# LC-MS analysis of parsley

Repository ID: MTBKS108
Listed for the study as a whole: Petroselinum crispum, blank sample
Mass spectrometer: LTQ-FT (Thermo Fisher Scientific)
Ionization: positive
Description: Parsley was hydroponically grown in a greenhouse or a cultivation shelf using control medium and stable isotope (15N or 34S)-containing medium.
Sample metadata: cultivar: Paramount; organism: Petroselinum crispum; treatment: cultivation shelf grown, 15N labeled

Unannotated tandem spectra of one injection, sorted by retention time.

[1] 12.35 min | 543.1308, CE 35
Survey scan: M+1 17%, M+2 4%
381.098:999 363.107:56

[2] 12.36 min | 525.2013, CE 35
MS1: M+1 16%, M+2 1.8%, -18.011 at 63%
443.536:999 444.322:623 362.420:370 363.226:143 506.773:134 434.154:74 460.308:46 300.166:43 279.023:41 182.954:38 365.138:35 353.665:35 330.920:32

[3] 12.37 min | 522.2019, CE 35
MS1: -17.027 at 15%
324.926:999 342.869:387 504.811:386 486.716:141 306.748:130 162.935:69 468.902:49 180.936:44 341.141:41 284.084:27

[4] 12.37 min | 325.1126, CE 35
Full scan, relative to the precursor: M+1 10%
268.147:999 269.158:203 162.876:148 288.927:85 144.956:40 212.080:36 307.100:36 271.025:34 126.938:24

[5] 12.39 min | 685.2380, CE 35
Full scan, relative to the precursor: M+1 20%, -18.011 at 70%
648.724:999 324.989:559 288.954:359 251.276:245 597.698:245

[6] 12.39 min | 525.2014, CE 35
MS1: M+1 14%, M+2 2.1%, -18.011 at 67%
444.271:999 506.828:236 273.228:197 489.109:158 272.140:135 343.919:128 363.905:117 324.903:57 327.327:47

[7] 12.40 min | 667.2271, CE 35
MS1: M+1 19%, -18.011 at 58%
648.807:999 486.930:416 324.834:403 504.915:195 481.319:128 271.071:128 646.980:117 485.129:117

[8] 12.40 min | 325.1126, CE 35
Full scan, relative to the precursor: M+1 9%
268.144:999 162.934:284 269.261:178 289.065:91 144.972:75 270.978:48 307.027:43 126.944:31 212.184:31 96.952:27

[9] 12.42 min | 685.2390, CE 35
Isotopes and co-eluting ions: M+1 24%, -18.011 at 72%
487.057:999 666.745:398 324.974:266 504.351:215 650.468:197 342.672:181 522.214:146

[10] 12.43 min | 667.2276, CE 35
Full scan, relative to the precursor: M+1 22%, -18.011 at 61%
648.802:999 325.020:811 338.993:242 504.971:168 365.189:139 486.250:126

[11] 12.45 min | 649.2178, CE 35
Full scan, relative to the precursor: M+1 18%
325.010:999 487.010:818 444.973:59 551.374:44 337.347:43 271.196:33 253.015:25 550.088:23

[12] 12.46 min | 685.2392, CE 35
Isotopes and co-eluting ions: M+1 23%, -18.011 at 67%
666.936:999 487.038:902 649.063:841 342.845:350 504.992:268 468.691:267 521.535:246 522.959:225

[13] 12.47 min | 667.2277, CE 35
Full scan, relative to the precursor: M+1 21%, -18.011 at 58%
324.952:999 486.887:780 648.836:570 306.871:81

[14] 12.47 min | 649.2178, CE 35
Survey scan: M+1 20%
325.051:999 487.238:245 469.206:51 307.040:34

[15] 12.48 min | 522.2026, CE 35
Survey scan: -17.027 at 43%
324.928:999 342.850:351 504.609:241 486.852:67 505.249:63 503.554:38 296.704:38 468.729:23 360.081:22 502.853:20

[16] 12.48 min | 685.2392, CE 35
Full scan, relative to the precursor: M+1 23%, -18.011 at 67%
666.720:999

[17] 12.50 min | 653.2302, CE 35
491.137:999 325.015:949 490.533:370 311.097:271 342.745:116 635.198:45 486.419:44 288.750:44 487.181:41 259.048:20

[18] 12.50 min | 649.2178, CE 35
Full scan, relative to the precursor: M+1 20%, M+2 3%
325.070:999 486.918:879 306.777:76 439.106:25

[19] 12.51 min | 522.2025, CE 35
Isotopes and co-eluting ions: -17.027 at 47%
325.069:999 342.726:431 504.746:306 486.730:117 324.224:68 180.065:24 451.263:22 469.170:22

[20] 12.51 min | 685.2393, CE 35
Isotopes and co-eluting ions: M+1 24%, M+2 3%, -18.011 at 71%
594.685:999 434.006:929 342.633:779

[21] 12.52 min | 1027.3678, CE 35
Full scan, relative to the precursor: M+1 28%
955.643:999

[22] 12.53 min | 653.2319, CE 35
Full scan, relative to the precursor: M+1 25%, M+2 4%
491.107:999 325.007:743 311.138:211 490.406:198 342.918:66 635.279:56 289.171:35 533.358:28 473.115:23

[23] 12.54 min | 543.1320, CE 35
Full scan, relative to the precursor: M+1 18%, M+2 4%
381.120:999 382.198:108

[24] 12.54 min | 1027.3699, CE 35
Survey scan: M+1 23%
967.499:999

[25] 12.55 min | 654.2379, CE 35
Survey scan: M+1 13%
491.822:999 326.421:407 219.164:341

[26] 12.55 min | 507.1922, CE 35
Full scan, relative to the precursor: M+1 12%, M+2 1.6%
489.526:999 346.281:828

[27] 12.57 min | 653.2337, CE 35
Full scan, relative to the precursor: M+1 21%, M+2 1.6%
491.109:999 324.958:853 490.493:270 311.166:218 487.022:71 473.167:50 271.140:42 532.226:41 635.500:33 415.013:33 258.816:29 469.178:27 451.060:27 455.424:21 343.116:21

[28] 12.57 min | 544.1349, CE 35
381.098:999 382.218:104 363.192:31

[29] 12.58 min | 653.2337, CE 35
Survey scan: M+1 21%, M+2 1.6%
325.146:999 492.155:649 516.433:420 545.098:354 411.873:286

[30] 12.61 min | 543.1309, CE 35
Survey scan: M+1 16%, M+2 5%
381.121:999 382.232:104 363.106:29

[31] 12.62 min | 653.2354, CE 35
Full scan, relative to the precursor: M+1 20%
492.246:999 491.235:659 288.954:342 471.308:279

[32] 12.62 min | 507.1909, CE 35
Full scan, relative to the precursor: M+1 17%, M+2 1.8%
489.259:999 447.282:482 257.203:480 341.026:369 335.338:332 403.089:258 387.049:182 296.284:164 344.662:145 419.112:107

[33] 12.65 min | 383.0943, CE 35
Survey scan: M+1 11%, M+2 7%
365.215:999 221.052:769 237.102:292 364.197:178 291.137:173 279.161:143 292.895:99 193.038:94 250.864:50 293.762:47 305.197:47 218.160:44 347.058:44 275.228:44 339.206:41 236.082:38 246.089:36 201.067:32 291.789:29 285.096:26

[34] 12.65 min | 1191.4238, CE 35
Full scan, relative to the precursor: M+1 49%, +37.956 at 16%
913.210:999 1044.204:763 882.272:644 968.359:465 690.294:465 912.078:405 822.874:404

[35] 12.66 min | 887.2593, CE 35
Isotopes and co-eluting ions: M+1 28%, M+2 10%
740.201:999

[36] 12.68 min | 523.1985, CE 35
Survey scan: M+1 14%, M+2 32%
324.976:999 342.803:467 504.343:389 461.238:72

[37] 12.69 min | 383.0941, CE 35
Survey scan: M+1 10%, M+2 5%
365.238:999 237.063:216 221.005:198 275.189:150 279.103:113 347.001:76 339.183:68 303.348:58 200.957:55 291.145:52 261.164:51 193.127:37 363.182:35 246.148:30 201.942:27 353.364:27 202.949:25 259.776:23 281.018:23 335.095:23 337.208:23

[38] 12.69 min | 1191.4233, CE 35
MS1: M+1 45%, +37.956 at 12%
821.897:999

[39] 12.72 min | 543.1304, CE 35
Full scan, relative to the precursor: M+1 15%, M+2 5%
381.110:999 363.169:21

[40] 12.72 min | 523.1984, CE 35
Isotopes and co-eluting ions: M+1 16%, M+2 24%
504.756:999 325.142:650 505.424:401 342.821:391 486.730:228 442.075:227 407.191:212 179.105:181 348.343:166 341.133:165 418.757:121

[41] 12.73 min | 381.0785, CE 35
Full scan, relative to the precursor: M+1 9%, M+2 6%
219.003:999 201.026:819 363.210:433 345.148:145 290.227:137 291.071:76 351.060:52 300.244:36 209.008:34 247.215:31 305.348:24 321.154:21

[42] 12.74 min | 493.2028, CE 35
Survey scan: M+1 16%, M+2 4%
149.002:999 183.003:527 310.930:327 379.078:299 330.912:271 474.854:234 333.120:172 343.743:135

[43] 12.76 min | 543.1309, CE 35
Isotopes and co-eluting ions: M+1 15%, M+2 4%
381.103:999 363.097:37

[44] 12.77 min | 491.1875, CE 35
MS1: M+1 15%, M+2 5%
149.005:999 325.155:25 361.324:23

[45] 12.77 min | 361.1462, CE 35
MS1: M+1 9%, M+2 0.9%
324.884:999 343.010:766 342.318:268 324.270:159 288.908:144 306.849:115 231.139:102 199.182:65 126.950:52 162.863:44 258.935:39 344.021:39 326.126:33 180.861:32

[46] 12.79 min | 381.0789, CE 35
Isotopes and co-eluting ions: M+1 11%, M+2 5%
219.081:999 200.957:851 363.158:52

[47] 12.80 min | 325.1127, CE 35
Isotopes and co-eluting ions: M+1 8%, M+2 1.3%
288.900:999 268.164:885 162.825:446 271.065:403 144.897:241 269.157:220 288.272:204 258.996:151 126.974:142 253.005:107 307.111:100 247.012:49 212.201:35 223.015:31 96.870:29 258.166:27 216.968:24 108.957:21

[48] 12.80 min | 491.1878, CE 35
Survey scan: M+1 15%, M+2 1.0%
148.965:999 147.062:30 296.477:22 240.383:20

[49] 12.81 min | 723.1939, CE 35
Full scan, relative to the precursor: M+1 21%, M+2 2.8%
582.519:999 543.369:854 441.069:783

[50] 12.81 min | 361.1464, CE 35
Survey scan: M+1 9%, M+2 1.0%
342.793:999 324.920:962 288.920:165 324.149:158 181.065:85 306.695:72 199.021:69 162.923:59 126.995:49 276.755:47 325.945:44 343.988:34 258.999:31 144.928:28

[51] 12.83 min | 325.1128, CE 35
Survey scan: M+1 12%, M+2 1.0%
288.914:999 271.141:314 162.970:308 145.004:203 258.984:143 288.287:142 268.208:129 126.994:109 307.045:94 253.140:90 247.023:38 269.197:37 217.008:28 223.033:28 96.947:27 258.202:25
